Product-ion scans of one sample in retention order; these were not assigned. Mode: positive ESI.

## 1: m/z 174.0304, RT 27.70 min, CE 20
(41.042 100)
(67.023 32)
(74.996 32)
(90.085 32)
(115.008 32)

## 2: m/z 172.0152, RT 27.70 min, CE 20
(41.850 100)
(66.602 100)
(82.007 100)
(100.387 100)
(105.866 100)
(126.306 100)
(153.657 100)
(165.407 100)

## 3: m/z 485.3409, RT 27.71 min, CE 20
(45.033 100)
(57.933 8)
(74.058 11)
(158.052 8)
(165.087 58)
(274.777 8)
(338.187 32)
(359.195 8)
(360.205 26)
(403.200 8)

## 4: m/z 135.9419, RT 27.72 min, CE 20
(42.627 100)
(61.517 100)
(67.609 100)
(75.337 100)
(78.974 100)
(80.937 100)
(109.769 100)
(110.561 100)
(122.015 100)

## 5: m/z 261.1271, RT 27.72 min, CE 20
(56.963 75)
(69.968 12)
(83.067 12)
(98.098 12)
(128.998 37)
(261.124 100)

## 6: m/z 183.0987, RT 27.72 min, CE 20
(45.851 100)
(59.351 100)
(79.682 100)
(102.987 100)
(103.331 100)
(120.575 100)
(125.519 100)
(134.949 100)
(143.627 100)
(178.375 100)

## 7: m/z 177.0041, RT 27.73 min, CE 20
(42.032 100)
(47.046 24)
(87.017 24)
(172.932 24)

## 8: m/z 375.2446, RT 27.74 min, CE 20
(43.054 8)
(55.934 6)
(82.895 2)
(94.885 2)
(108.920 2)
(147.940 2)
(148.919 7)
(164.163 2)
(279.944 8)
(304.908 8)
(339.179 2)
(342.964 2)
(375.246 100)

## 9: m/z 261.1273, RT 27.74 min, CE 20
(43.054 52)
(94.949 8)
(181.110 8)
(187.214 8)
(234.169 8)
(248.025 8)
(261.124 100)

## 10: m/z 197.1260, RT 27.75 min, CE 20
(42.033 100)
(109.927 14)
(110.892 14)
(131.873 14)
(153.850 14)
(173.971 14)
(192.935 14)

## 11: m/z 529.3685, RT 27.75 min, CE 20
(45.033 100)
(66.933 19)
(122.046 19)
(156.932 19)
(220.008 19)
(308.041 19)
(315.791 83)
(317.133 19)
(397.107 19)
(424.862 19)
(432.818 40)
(465.055 19)
(480.343 19)

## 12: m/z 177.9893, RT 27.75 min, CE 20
(45.066 19)
(66.040 100)
(108.103 19)
(117.107 21)
(137.982 19)
(153.174 19)
(176.202 19)

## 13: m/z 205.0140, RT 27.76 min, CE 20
(50.005 20)
(62.944 20)
(84.046 20)
(84.958 100)
(122.165 20)
(141.959 72)
(145.043 20)

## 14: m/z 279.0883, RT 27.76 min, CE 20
(41.038 85)
(56.942 35)
(71.929 55)
(84.957 16)
(108.050 16)
(118.942 78)
(123.028 16)
(153.955 85)
(160.985 100)
(164.120 16)
(174.979 80)
(176.984 49)
(178.972 55)
(185.892 16)
(191.991 73)
(195.976 71)
(202.046 35)
(221.056 62)

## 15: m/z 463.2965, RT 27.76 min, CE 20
(82.104 13)
(97.006 13)
(103.106 13)
(143.859 13)
(162.013 13)
(162.053 30)
(195.955 13)
(196.783 13)
(215.038 13)
(219.095 56)
(277.341 13)
(303.951 82)
(367.843 37)
(435.680 13)
(436.001 13)
(463.292 100)

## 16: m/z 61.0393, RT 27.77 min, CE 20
(40.431 100)
(42.898 100)
(43.394 100)
(46.143 100)
(48.260 100)
(49.739 100)
(53.146 100)
(53.570 100)

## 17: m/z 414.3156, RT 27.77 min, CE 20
(45.032 100)
(101.947 14)
(119.075 14)
(121.063 44)
(164.068 14)
(165.086 69)
(173.874 14)
(176.787 14)
(177.107 41)
(192.101 14)
(226.931 34)
(250.829 56)
(271.150 56)
(272.154 36)
(302.915 14)
(309.300 14)
(311.161 14)
(312.293 14)

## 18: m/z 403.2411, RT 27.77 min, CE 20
(70.094 11)
(186.153 11)
(187.993 11)
(249.969 11)
(281.249 41)
(293.137 26)
(359.172 11)
(364.817 11)
(403.244 100)

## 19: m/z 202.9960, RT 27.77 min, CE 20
(46.995 100)
(56.941 67)
(101.057 20)
(112.900 20)
(122.057 20)
(143.002 91)

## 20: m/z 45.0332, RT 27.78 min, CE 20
(43.817 16)
(44.676 16)
(44.978 100)

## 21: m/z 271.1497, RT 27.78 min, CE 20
(45.036 100)
(48.027 18)
(57.070 76)
(119.966 28)
(144.025 18)
(159.855 18)
(210.945 34)
(211.992 32)
(254.244 58)

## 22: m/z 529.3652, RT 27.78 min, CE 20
(114.151 24)
(195.115 24)
(210.877 27)
(247.199 100)
(323.881 24)
(324.973 24)
(335.248 100)
(336.838 24)
(360.203 78)
(368.960 24)
(375.753 24)
(384.974 24)
(385.196 24)
(387.742 24)
(402.822 24)
(410.215 78)
(417.257 78)
(429.312 24)

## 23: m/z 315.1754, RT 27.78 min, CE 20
(45.033 100)
(148.923 82)
(196.955 45)
(226.970 71)
(287.236 18)

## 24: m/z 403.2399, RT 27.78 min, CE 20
(66.017 6)
(98.862 6)
(108.050 6)
(119.088 6)
(127.989 17)
(219.016 33)
(247.867 6)
(258.889 6)
(294.942 6)
(332.153 6)
(388.658 6)
(396.353 6)
(403.240 100)

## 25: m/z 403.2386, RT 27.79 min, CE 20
(53.056 9)
(216.164 9)
(250.049 9)
(269.944 46)
(317.130 34)
(345.974 9)
(356.436 9)
(403.237 100)

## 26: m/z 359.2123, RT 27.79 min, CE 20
(111.887 26)
(162.033 26)
(186.928 100)
(195.785 26)
(204.865 26)
(224.876 26)
(294.959 26)
(335.363 26)
(359.211 100)

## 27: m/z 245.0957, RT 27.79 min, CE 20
(55.933 100)
(160.166 26)
(185.930 26)
(201.230 26)

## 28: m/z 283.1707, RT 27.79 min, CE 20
(44.057 29)
(45.033 100)
(48.499 6)
(50.621 6)
(57.067 35)
(64.229 6)
(70.305 6)
(122.104 33)
(131.077 36)
(163.018 24)
(184.961 6)
(194.808 6)
(200.469 6)
(255.526 6)

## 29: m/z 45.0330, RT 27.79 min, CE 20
(44.979 100)

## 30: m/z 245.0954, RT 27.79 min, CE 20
(51.954 100)
(64.041 100)
(157.989 100)
(175.981 100)
(177.943 100)
(182.156 100)
(202.870 100)
(221.802 100)

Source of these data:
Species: Homo sapiens
MS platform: Bruker TIMS tof MS
Preparation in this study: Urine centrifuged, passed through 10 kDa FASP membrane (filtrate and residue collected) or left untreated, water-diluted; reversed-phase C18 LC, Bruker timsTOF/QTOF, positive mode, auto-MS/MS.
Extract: FASP filtrate
Material: urine
Sample: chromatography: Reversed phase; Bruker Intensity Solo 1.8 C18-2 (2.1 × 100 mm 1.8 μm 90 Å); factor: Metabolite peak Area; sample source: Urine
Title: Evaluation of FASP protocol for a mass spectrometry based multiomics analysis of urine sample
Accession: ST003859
